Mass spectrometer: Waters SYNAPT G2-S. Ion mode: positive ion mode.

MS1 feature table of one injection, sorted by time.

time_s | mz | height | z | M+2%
735 | 413.291 | 6.4e2 | 1 | -
735 | 518.698 | 6.7e2 | - | -
736 | 766.650 | 7.6e2 | - | -
736 | 892.543 | 9.8e2 | - | -
736 | 936.571 | 7.1e2 | 1 | -
741 | 848.510 | 6.0e2 | - | -
742 | 604.602 | 9.1e2 | - | -
743 | 791.564 | 6.4e2 | - | -
743 | 928.710 | 5.8e2 | - | -
743 | 341.306 | 6.6e2 | - | -
744 | 766.653 | 8.9e2 | - | -
744 | 621.334 | 8.1e2 | - | -
744 | 133.066 | 6.4e2 | - | -
744 | 607.557 | 6.2e2 | - | -
745 | 299.162 | 6.9e2 | - | -
745 | 518.694 | 6.2e2 | - | -
745 | 928.715 | 6.1e2 | - | -
746 | 400.254 | 5.9e2 | 1 | -
746 | 365.279 | 8.1e2 | - | -
746 | 622.794 | 6.6e2 | - | -
747 | 413.291 | 7.1e2 | - | -
747 | 631.566 | 6.4e2 | - | -
749 | 413.288 | 7.5e2 | - | -
749 | 604.602 | 1.2e3 | - | -
750 | 149.024 | 1.3e3 | - | -
750 | 413.291 | 6.1e2 | - | -
750 | 928.705 | 6.9e2 | 1 | 45
751 | 605.603 | 6.0e2 | - | -
752 | 929.745 | 8.3e2 | - | -
753 | 350.254 | 6.5e2 | - | -
755 | 597.334 | 2.3e3 | - | -
755 | 332.332 | 5.0e3 | - | -
755 | 619.315 | 6.3e2 | - | -
756 | 928.725 | 7.8e2 | - | -
756 | 333.335 | 1.4e3 | 1 | -
756 | 598.337 | 7.2e2 | - | -
756 | 590.426 | 6.7e2 | - | -
756 | 655.564 | 7.5e2 | - | -
756 | 605.600 | 6.0e2 | - | -
757 | 607.557 | 9.9e2 | - | -
758 | 792.672 | 7.0e2 | - | -
758 | 927.709 | 6.1e2 | - | -
758 | 402.358 | 9.7e2 | 1 | -
758 | 929.733 | 6.9e2 | - | -
758 | 151.096 | 5.7e2 | - | -
759 | 577.522 | 6.1e2 | - | -
759 | 487.211 | 8.6e2 | - | -
759 | 771.609 | 6.1e2 | 1 | -
759 | 283.263 | 7.3e2 | - | -
760 | 580.539 | 7.6e2 | - | -
760 | 580.531 | 7.1e2 | - | -
761 | 929.743 | 7.0e2 | - | -
761 | 630.622 | 7.7e2 | - | -
761 | 347.316 | 5.8e2 | - | -
761 | 622.795 | 6.5e2 | - | -
762 | 240.232 | 1.1e3 | - | -
762 | 329.251 | 6.6e2 | - | -
762 | 929.712 | 6.2e2 | - | -
763 | 502.374 | 6.2e2 | - | -
764 | 546.401 | 5.9e2 | - | -
764 | 580.533 | 8.9e2 | - | -
764 | 792.677 | 6.9e2 | - | -
765 | 391.342 | 1.3e3 | 1 | -
766 | 929.730 | 6.5e2 | - | -
766 | 580.326 | 9.2e2 | - | -
766 | 928.722 | 6.7e2 | - | -
766 | 268.264 | 6.0e2 | - | -
766 | 766.660 | 1.1e3 | - | -
767 | 791.562 | 6.2e2 | - | -
767 | 629.551 | 8.6e2 | - | -
767 | 579.323 | 2.5e3 | - | -
770 | 284.332 | 1.6e4 | - | -
770 | 767.662 | 8.2e2 | - | -
771 | 792.667 | 7.8e2 | - | -
771 | 452.394 | 6.6e2 | - | -
771 | 372.348 | 6.1e2 | - | -
771 | 791.563 | 8.3e2 | - | -
772 | 929.741 | 8.4e2 | 1 | -
772 | 790.548 | 9.6e2 | - | -
772 | 929.715 | 8.7e2 | - | -
772 | 603.539 | 7.2e2 | - | -
773 | 954.734 | 6.1e2 | - | -
773 | 629.546 | 6.4e2 | - | -
773 | 496.420 | 9.8e2 | 1 | -
773 | 928.708 | 9.5e2 | - | -
774 | 954.724 | 6.0e2 | - | -
774 | 887.560 | 7.1e2 | - | -
774 | 605.612 | 5.8e2 | - | -
774 | 603.316 | 5.8e2 | 1 | -
775 | 577.519 | 1.0e3 | - | -
775 | 655.564 | 1.1e3 | 1 | -
776 | 605.606 | 8.4e2 | 1 | -
776 | 540.446 | 8.0e2 | - | -
776 | 925.705 | 6.2e2 | - | -
776 | 761.591 | 6.1e2 | - | -
777 | 435.365 | 5.9e2 | - | -
777 | 580.532 | 8.0e2 | - | -
777 | 928.711 | 9.5e2 | - | -
777 | 605.606 | 6.8e2 | - | -
778 | 584.471 | 6.9e2 | - | -
779 | 597.333 | 1.4e3 | - | -
779 | 383.331 | 1.4e3 | - | -
780 | 590.426 | 5.8e2 | - | -
780 | 767.662 | 5.7e2 | - | -
782 | 929.722 | 9.7e2 | - | -
782 | 493.391 | 6.1e2 | - | -
783 | 927.725 | 7.2e2 | - | -
783 | 771.609 | 6.5e2 | - | -
783 | 413.266 | 5.9e2 | - | -
783 | 644.493 | 6.8e2 | - | -
783 | 605.612 | 6.2e2 | - | -
783 | 578.522 | 5.9e2 | - | -
785 | 883.702 | 5.9e2 | 1 | -
785 | 597.338 | 6.0e2 | - | -
786 | 927.717 | 8.0e2 | - | -
786 | 600.468 | 8.2e2 | - | -
786 | 1131.788 | 6.5e2 | - | -
786 | 631.566 | 9.8e2 | - | -
786 | 603.539 | 6.8e2 | - | -
786 | 403.321 | 7.7e2 | 1 | -
787 | 579.323 | 1.0e3 | 1 | -
787 | 656.573 | 7.0e2 | - | -
787 | 556.442 | 9.2e2 | 1 | -
788 | 372.350 | 5.8e2 | - | -
788 | 611.349 | 2.2e3 | 1 | 9
788 | 251.047 | 1.1e3 | - | -
788 | 512.415 | 9.0e2 | - | -
789 | 607.558 | 1.1e3 | - | -
789 | 512.420 | 7.0e2 | - | -
789 | 361.366 | 5.9e2 | - | -
789 | 402.358 | 9.8e2 | - | -
789 | 911.729 | 1.2e3 | - | -
789 | 468.389 | 8.4e2 | - | -
789 | 607.550 | 7.8e2 | - | -
790 | 630.623 | 7.0e2 | - | -
790 | 451.362 | 6.1e2 | - | -
791 | 792.671 | 9.2e2 | - | -
791 | 407.341 | 7.4e2 | - | -
791 | 790.562 | 1.1e3 | - | -
791 | 603.534 | 9.1e2 | - | -
791 | 393.303 | 5.9e2 | - | -
792 | 1132.795 | 6.1e2 | - | -
793 | 363.310 | 1.4e3 | 1 | -
793 | 929.739 | 9.6e2 | - | -
793 | 341.266 | 9.3e2 | - | -
794 | 285.335 | 3.2e3 | 1 | -
794 | 792.674 | 1.3e3 | - | -
794 | 909.715 | 9.0e2 | - | -
794 | 630.618 | 1.0e3 | - | -
794 | 925.700 | 6.6e2 | - | -
794 | 297.241 | 6.0e2 | - | -
796 | 656.570 | 6.9e2 | - | -
796 | 407.337 | 1.1e3 | - | -
797 | 468.390 | 6.5e2 | - | -
797 | 929.748 | 6.6e2 | - | -
797 | 467.377 | 6.4e2 | - | -
797 | 793.668 | 5.7e2 | - | -
797 | 928.707 | 1.1e3 | 1 | -
798 | 911.722 | 1.0e3 | - | -
798 | 405.356 | 7.6e2 | - | -
798 | 468.383 | 7.2e2 | - | -
800 | 593.338 | 2.0e3 | 1 | 15
800 | 512.419 | 6.5e2 | - | -
801 | 580.543 | 8.7e2 | - | -
801 | 393.298 | 6.2e2 | - | -
801 | 400.379 | 7.1e2 | 1 | -
801 | 663.460 | 5.9e2 | - | -
802 | 927.719 | 1.1e3 | - | -
802 | 556.441 | 5.7e2 | - | -
802 | 791.572 | 5.7e2 | - | -
803 | 929.735 | 1.4e3 | - | -
803 | 607.563 | 7.4e2 | - | -
803 | 575.507 | 6.4e2 | - | -
803 | 283.264 | 9.7e2 | - | -
804 | 909.724 | 7.4e2 | - | -
804 | 929.707 | 7.1e2 | - | -
804 | 656.571 | 5.7e2 | - | -
804 | 925.711 | 7.6e2 | - | -
804 | 771.608 | 7.2e2 | - | -
804 | 632.572 | 6.6e2 | - | -
805 | 929.739 | 1.0e3 | - | -
805 | 468.384 | 5.9e2 | - | -
806 | 929.720 | 7.7e2 | - | -
806 | 605.610 | 8.5e2 | - | -
806 | 928.698 | 6.6e2 | - | -
806 | 1131.784 | 6.9e2 | - | -
806 | 663.452 | 6.1e2 | - | -
806 | 954.714 | 6.1e2 | - | -
807 | 928.730 | 6.2e2 | - | -
807 | 577.518 | 1.5e3 | - | -
807 | 600.467 | 5.9e2 | 1 | -
807 | 927.705 | 9.0e2 | - | -
807 | 658.509 | 6.0e2 | - | -
807 | 631.623 | 5.9e2 | - | -
808 | 943.718 | 7.7e2 | - | -
808 | 702.533 | 6.5e2 | - | -
808 | 912.726 | 6.5e2 | - | -
808 | 925.682 | 5.7e2 | 1 | -
809 | 953.743 | 6.0e2 | - | -
809 | 928.715 | 1.1e3 | - | -
809 | 787.597 | 6.0e2 | - | -
810 | 360.363 | 2.9e3 | - | -
810 | 730.941 | 6.0e2 | 2 | -
810 | 887.573 | 1.1e3 | - | -
811 | 929.741 | 1.1e3 | - | -
811 | 383.331 | 1.7e3 | - | -
811 | 730.931 | 7.3e2 | - | -
811 | 361.367 | 9.5e2 | - | -
811 | 615.489 | 6.7e2 | - | -
811 | 655.575 | 5.7e2 | - | -
812 | 911.729 | 1.2e3 | 1 | -
812 | 603.534 | 1.1e3 | - | -
812 | 611.350 | 1.0e3 | 1 | -
812 | 954.739 | 6.5e2 | - | -
812 | 791.571 | 6.2e2 | - | -
813 | 927.709 | 8.6e2 | - | -
813 | 787.582 | 5.7e2 | - | -
813 | 945.710 | 5.9e2 | - | -
815 | 468.384 | 6.0e2 | - | -
815 | 955.745 | 5.7e2 | - | -
815 | 766.655 | 2.2e3 | - | -
815 | 812.544 | 6.5e2 | 1 | -
815 | 793.672 | 5.9e2 | - | -
816 | 928.709 | 1.6e3 | - | -
816 | 577.519 | 1.0e3 | - | -
816 | 885.712 | 6.2e2 | - | -
816 | 482.406 | 6.5e2 | - | -
816 | 928.725 | 8.4e2 | - | -
816 | 929.748 | 7.2e2 | - | -
816 | 772.616 | 6.1e2 | - | -
817 | 787.586 | 5.7e2 | - | -
818 | 133.065 | 2.9e3 | - | -
818 | 134.069 | 5.7e2 | - | -
818 | 161.060 | 1.2e4 | 1 | -
818 | 930.732 | 6.4e2 | - | -
818 | 797.628 | 6.3e2 | - | -
819 | 593.336 | 1.1e3 | - | -
819 | 925.699 | 6.9e2 | - | -
819 | 179.071 | 8.1e2 | - | -
819 | 912.731 | 6.2e2 | - | -
819 | 910.708 | 5.8e2 | - | -
819 | 593.341 | 1.1e3 | 1 | -
819 | 929.714 | 8.3e2 | - | -
819 | 407.339 | 6.6e2 | - | -
819 | 954.735 | 6.5e2 | 1 | -
819 | 656.567 | 6.1e2 | - | -
820 | 909.709 | 9.1e2 | - | -
820 | 927.730 | 7.5e2 | - | -
820 | 631.629 | 6.3e2 | - | -
821 | 730.935 | 9.2e2 | 2 | -
821 | 941.696 | 6.3e2 | - | -
821 | 615.499 | 6.2e2 | - | -
821 | 182.191 | 1.4e3 | - | -
821 | 887.561 | 1.2e3 | - | -
821 | 341.267 | 7.3e2 | - | -
821 | 658.514 | 6.8e2 | - | -
821 | 268.264 | 7.1e2 | - | -
821 | 441.298 | 5.9e2 | - | -
822 | 702.535 | 6.1e2 | - | -
822 | 614.485 | 7.7e2 | - | -
823 | 311.255 | 7.3e2 | - | -
824 | 630.551 | 5.8e2 | - | -
824 | 935.732 | 5.8e2 | - | -
824 | 767.672 | 6.9e2 | - | -
824 | 355.283 | 5.7e2 | - | -
824 | 599.502 | 5.9e2 | - | -
824 | 430.390 | 1.5e3 | - | -
824 | 791.561 | 8.5e2 | - | -
825 | 797.632 | 6.3e2 | - | -
825 | 656.569 | 5.9e2 | - | -
825 | 625.365 | 2.0e3 | - | -
825 | 929.712 | 8.6e2 | - | -
825 | 909.705 | 6.3e2 | - | -
825 | 615.489 | 5.7e2 | - | -
825 | 441.302 | 6.1e2 | - | -
826 | 655.562 | 8.3e2 | - | -
826 | 790.560 | 1.7e3 | - | -
826 | 928.700 | 9.1e2 | - | -
826 | 647.344 | 6.4e2 | - | -
827 | 658.507 | 7.0e2 | - | -
827 | 746.563 | 6.3e2 | - | -
827 | 702.540 | 5.8e2 | - | -
827 | 631.623 | 7.5e2 | 1 | -
827 | 626.369 | 7.0e2 | - | -
828 | 526.429 | 9.4e2 | - | -
828 | 570.459 | 7.2e2 | - | -
828 | 926.702 | 6.9e2 | - | -
828 | 663.455 | 6.0e2 | - | -
828 | 493.389 | 7.8e2 | - | -
830 | 792.676 | 1.0e3 | 1 | -
830 | 911.717 | 8.1e2 | - | -
830 | 909.727 | 6.5e2 | - | -
831 | 441.296 | 6.0e2 | - | -
831 | 361.366 | 6.4e2 | - | -
831 | 580.548 | 5.7e2 | - | -
832 | 98.976 | 1.5e3 | - | -
832 | 929.752 | 8.8e2 | - | -
832 | 793.673 | 7.8e2 | - | -
832 | 797.626 | 6.6e2 | - | -
832 | 888.574 | 7.9e2 | - | -
832 | 943.711 | 6.3e2 | - | -
833 | 954.739 | 6.4e2 | - | -
833 | 955.735 | 7.3e2 | - | -
834 | 929.735 | 1.3e3 | - | -
834 | 369.348 | 6.3e2 | - | -
834 | 909.545 | 6.2e2 | - | -
834 | 630.553 | 6.4e2 | - | -
834 | 792.672 | 1.0e3 | - | -
834 | 888.564 | 7.5e2 | 1 | -
835 | 655.566 | 1.3e3 | - | -
835 | 473.399 | 1.3e3 | - | -
835 | 578.527 | 6.4e2 | - | -
836 | 607.354 | 2.0e3 | 1 | 18
836 | 312.364 | 8.4e2 | - | -
836 | 813.542 | 6.1e2 | - | -
836 | 312.361 | 8.1e2 | - | -
836 | 629.555 | 7.8e2 | - | -
836 | 761.916 | 6.7e2 | - | -
837 | 631.562 | 1.2e3 | - | -
837 | 943.706 | 1.1e3 | - | -
837 | 744.441 | 6.1e2 | 2 | -
837 | 311.258 | 8.2e2 | - | -
837 | 179.070 | 6.8e2 | - | -
837 | 604.603 | 2.9e3 | - | -
837 | 793.683 | 8.1e2 | - | -
837 | 581.544 | 6.4e2 | - | -
838 | 929.723 | 1.5e3 | - | -
838 | 526.431 | 8.4e2 | 1 | -
838 | 162.064 | 1.4e3 | - | -
839 | 928.728 | 8.7e2 | - | -
840 | 270.279 | 1.6e3 | - | -
840 | 601.518 | 6.4e2 | - | -
840 | 685.552 | 6.1e2 | - | -
841 | 607.564 | 1.2e3 | - | -
841 | 656.570 | 6.7e2 | - | -
841 | 400.378 | 1.2e3 | - | -
841 | 761.922 | 8.5e2 | - | -
841 | 954.737 | 6.6e2 | - | -
841 | 551.502 | 9.3e2 | - | -
841 | 607.358 | 7.4e2 | - | -
841 | 743.940 | 6.2e2 | - | -
842 | 615.495 | 6.1e2 | - | -
842 | 888.561 | 8.6e2 | - | -
842 | 791.576 | 7.4e2 | - | -
842 | 631.621 | 6.8e2 | - | -
842 | 657.578 | 6.7e2 | - | -
845 | 790.559 | 2.4e3 | - | -
845 | 290.087 | 6.7e2 | - | -
845 | 928.713 | 1.7e3 | - | -
845 | 663.450 | 6.0e2 | - | -
846 | 577.521 | 2.0e3 | - | -
846 | 911.730 | 1.5e3 | - | -
846 | 731.434 | 1.3e3 | - | -
846 | 603.540 | 7.4e2 | - | -
846 | 617.515 | 7.1e2 | - | -
846 | 885.715 | 6.9e2 | - | -
847 | 783.574 | 7.7e2 | - | -
847 | 913.742 | 7.2e2 | - | -
847 | 883.699 | 5.9e2 | - | -
847 | 941.697 | 5.8e2 | 1 | -
847 | 812.541 | 1.3e3 | - | -
847 | 930.742 | 8.5e2 | - | -
847 | 744.442 | 7.8e2 | - | -
847 | 797.624 | 7.2e2 | - | -
847 | 943.708 | 6.8e2 | - | -
847 | 657.578 | 6.7e2 | - | -
847 | 630.618 | 1.6e3 | - | -
847 | 599.503 | 6.6e2 | 1 | -
847 | 791.562 | 1.2e3 | - | -
847 | 925.708 | 8.5e2 | - | -
847 | 632.570 | 7.5e2 | - | -
848 | 605.606 | 1.5e3 | - | -
848 | 910.718 | 7.4e2 | - | -
848 | 819.644 | 6.0e2 | - | -
848 | 887.562 | 2.1e3 | - | -
848 | 771.610 | 1.2e3 | - | -
848 | 467.373 | 7.9e2 | - | -
848 | 295.195 | 7.8e2 | - | -
848 | 813.543 | 7.7e2 | 1 | -
848 | 631.626 | 7.2e2 | - | -
848 | 909.702 | 6.1e2 | - | -
848 | 301.212 | 1.1e3 | - | -
848 | 787.583 | 7.7e2 | - | -
848 | 606.554 | 5.6e3 | - | -
848 | 579.535 | 3.5e3 | - | -
848 | 369.352 | 9.8e2 | - | -
848 | 743.939 | 7.3e2 | - | -
848 | 591.497 | 6.4e2 | - | -
849 | 909.543 | 7.5e2 | - | -
849 | 937.744 | 7.2e2 | - | -
850 | 927.721 | 1.2e3 | 1 | -
850 | 603.534 | 1.2e3 | - | -
850 | 731.935 | 6.6e2 | - | -
850 | 929.737 | 1.8e3 | - | -
850 | 577.519 | 1.6e3 | 1 | -
850 | 441.298 | 9.6e2 | - | -
850 | 384.334 | 8.5e2 | - | -
850 | 928.697 | 7.6e2 | - | -
850 | 575.509 | 7.5e2 | - | -
850 | 761.591 | 6.8e2 | - | -
